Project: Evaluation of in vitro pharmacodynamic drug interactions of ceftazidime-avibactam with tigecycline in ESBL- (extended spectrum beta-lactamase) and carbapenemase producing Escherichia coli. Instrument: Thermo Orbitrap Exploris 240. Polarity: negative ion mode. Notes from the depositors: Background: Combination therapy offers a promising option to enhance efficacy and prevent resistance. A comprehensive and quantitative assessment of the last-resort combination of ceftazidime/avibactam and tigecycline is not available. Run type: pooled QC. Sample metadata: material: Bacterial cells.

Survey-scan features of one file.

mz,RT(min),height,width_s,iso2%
243.197,0.86,6.7e5,4,-
151.040,0.86,5.3e5,2,-
379.198,0.86,4.8e5,3,-
195.103,0.86,3.9e5,4,-
298.025,0.86,3.8e5,2,-
287.186,0.86,3.6e5,5,-
229.145,0.86,3.4e5,5,-
303.181,0.86,3.3e5,6,-
137.061,0.86,2.8e5,4,-
257.176,0.86,2.5e5,6,-
291.145,0.86,2.4e5,3,-
275.150,0.86,2.2e5,2,-
319.176,0.86,2.1e5,4,-
266.078,0.86,2.0e5,7,-
233.176,0.86,2.0e5,2,-
325.166,0.86,1.9e5,5,-
243.160,0.86,1.9e5,4,-
299.186,0.86,1.6e5,3,-
87.009,0.86,1.5e5,4,-
259.119,0.86,1.5e5,3,-
220.146,0.87,1.6e6,3,-
728.523,0.87,1.0e6,10,-
269.139,0.87,8.8e5,3,-
227.165,0.87,7.0e5,3,-
348.276,0.87,4.9e5,3,-
241.145,0.87,4.6e5,8,-
215.165,0.87,3.6e5,3,-
227.129,0.87,3.4e5,8,-
281.176,0.87,2.9e5,4,-
243.124,0.87,2.2e5,4,-
237.113,0.87,2.1e5,2,-
123.902,0.87,2.1e5,6,-
691.499,0.87,2.0e5,9,-
285.207,0.87,2.0e5,4,-
231.160,0.87,1.9e5,3,-
740.523,0.87,1.8e5,7,-
261.134,0.87,1.8e5,3,-
523.304,0.87,1.8e5,3,-
375.179,0.87,1.5e5,3,-
266.074,0.87,1.3e5,4,-
199.098,0.87,1.2e5,4,-
253.145,0.88,2.3e6,3,-
481.257,0.88,1.9e6,3,-
242.176,0.88,1.9e6,3,-
464.278,0.88,1.7e6,2,-
143.108,0.88,1.4e6,4,-
249.113,0.88,1.4e6,2,-
483.273,0.88,1.3e6,3,-
213.150,0.88,1.1e6,3,-
209.155,0.88,1.0e6,4,-
155.108,0.88,6.1e5,3,-
424.247,0.88,5.5e5,2,-
700.491,0.88,5.1e5,9,-
495.273,0.88,4.3e5,2,-
275.140,0.88,4.0e5,2,-
187.134,0.88,3.8e5,2,-
177.092,0.88,3.6e5,6,-
173.118,0.88,2.6e5,3,-
185.118,0.88,2.4e5,6,-
186.114,0.88,2.2e5,3,-
292.213,0.88,1.8e5,2,-
712.491,0.88,1.6e5,9,-
217.145,0.88,1.6e5,2,-
713.494,0.88,1.6e5,2,-
259.109,0.88,1.4e5,13,-
343.213,0.88,1.3e5,4,-
455.242,0.88,1.2e5,2,-
692.513,0.88,1.0e5,8,-
125.899,0.88,9.1e4,4,-
76.500,0.89,6.9e5,2,-
416.375,0.89,6.6e5,2,-
632.429,0.89,3.5e5,7,-
134.865,0.89,1.8e5,16,-
520.304,0.89,1.8e5,2,-
133.992,0.89,1.2e5,18,-
492.273,0.89,1.1e5,2,-
166.984,0.89,1.1e5,13,-
62.021,0.89,9.7e4,22,-
434.760,0.89,7.9e4,5,-
634.445,0.90,6.9e5,8,-
201.026,0.90,3.8e5,11,-
217.003,0.90,1.8e5,8,-
756.554,0.90,1.4e5,7,-
732.518,0.90,1.4e5,6,-
758.533,0.90,9.6e4,5,-
705.490,0.90,9.5e4,6,-
730.539,0.91,5.0e5,10,-
691.511,0.91,3.2e5,9,-
676.492,0.91,3.0e5,8,-
179.038,0.91,2.7e5,11,-
306.077,0.91,2.1e5,5,-
606.414,0.91,1.3e5,3,-
78.057,0.91,1.2e5,8,-
133.014,0.91,1.2e5,4,-
134.866,0.91,1.1e5,14,-
648.460,0.91,1.0e5,9,-
223.798,0.91,1.0e5,4,-
76.500,0.92,7.3e5,6,-
674.476,0.92,5.4e5,8,-
132.868,0.92,4.4e5,13,-
83.058,0.92,2.7e5,5,-
79.391,0.92,2.2e5,8,-
76.611,0.92,2.1e5,8,-
79.615,0.92,2.1e5,6,-
191.020,0.92,1.8e5,7,-
730.503,0.92,1.4e5,8,-
125.900,0.92,9.5e4,9,-
73.609,0.92,7.3e4,6,-
79.726,0.92,7.3e4,6,-
76.276,0.92,7.1e4,5,-
203.023,0.92,7.0e4,4,-
688.531,0.93,1.3e5,8,-
96.970,0.94,8.4e4,7,-
61.018,0.96,2.2e6,3,-
129.056,0.97,5.4e5,2,-
342.240,0.97,3.5e5,6,-
354.204,0.97,2.6e5,3,-
271.166,0.97,1.4e5,3,-
285.146,0.97,1.1e5,9,-
392.178,0.97,9.4e4,4,-
248.080,0.97,7.9e4,4,-
390.181,0.98,2.2e5,4,-
378.217,0.98,1.2e5,8,-
372.160,0.98,1.1e5,3,-
228.161,0.98,8.3e4,5,-
417.199,0.98,7.9e4,4,-
408.137,0.98,7.6e4,3,-
439.293,0.98,7.3e4,3,-
343.176,0.98,7.3e4,3,-
340.188,0.99,1.2e6,6,-
376.165,0.99,9.5e5,6,35
249.136,0.99,4.7e5,6,-
169.098,0.99,1.4e5,14,-
185.075,0.99,9.2e4,4,-
374.173,0.99,8.9e4,6,-
145.087,0.99,7.9e4,9,-
136.863,1.00,9.5e4,6,-
403.184,1.01,3.3e5,8,-
89.024,1.01,2.2e5,17,-
102.056,1.01,9.8e4,16,-
330.204,1.01,7.2e4,7,-
141.017,1.02,1.1e6,33,-
119.017,1.02,3.4e5,15,-
179.038,1.02,2.3e5,5,-
127.001,1.02,7.3e4,19,-
121.030,1.03,1.3e5,20,-
187.098,1.03,7.5e4,9,-
165.023,1.04,3.3e5,16,-
243.171,1.04,2.4e5,7,-
314.209,1.04,1.4e5,8,-
340.119,1.04,8.9e4,13,-
229.156,1.05,9.0e4,11,-
61.018,1.06,2.1e6,3,-
61.988,1.07,1.6e6,6,-
136.892,1.09,3.5e5,19,-
158.939,1.09,7.2e4,14,-
135.895,1.10,1.1e5,16,-
61.018,1.12,2.1e6,2,-
134.895,1.12,1.1e6,13,-
171.832,1.15,1.1e5,6,-
61.018,1.16,2.1e6,5,-
134.895,1.17,8.5e5,5,-
167.837,1.18,4.1e5,10,-
171.832,1.18,1.4e5,6,-
338.197,1.18,8.2e4,9,-
169.834,1.19,3.7e5,8,-
236.953,1.19,7.6e4,11,-
111.020,1.20,2.0e6,4,-
160.936,1.20,8.0e4,9,-
61.018,1.21,2.1e6,4,-
83.025,1.21,9.1e5,2,-
131.036,1.21,8.9e4,2,-
194.906,1.23,3.1e5,7,-
100.934,1.24,3.5e5,16,-
130.944,1.24,2.4e5,15,-
232.979,1.24,8.9e4,5,-
79.614,1.24,8.3e4,2,-
146.966,1.24,8.0e4,6,-
241.120,1.24,7.7e4,21,-
155.002,1.25,2.1e6,3,-
76.500,1.25,3.4e5,6,-
173.958,1.25,1.4e5,9,-
756.554,1.25,1.1e5,6,-
76.611,1.25,9.2e4,7,-
740.523,1.25,9.1e4,9,-
169.018,1.25,7.6e4,3,-
65.015,1.26,2.3e6,3,-
253.111,1.26,4.8e5,4,-
94.981,1.26,4.8e5,21,-
729.526,1.26,3.3e5,11,-
239.126,1.26,3.2e5,4,-
89.024,1.26,2.6e5,24,-
131.036,1.26,1.7e5,2,-
293.180,1.26,1.4e5,7,-
277.148,1.26,1.3e5,4,-
255.100,1.26,1.3e5,6,-
712.491,1.26,1.2e5,7,-
137.105,1.26,1.0e5,32,-
79.391,1.26,8.6e4,6,-
76.970,1.26,8.0e4,7,-
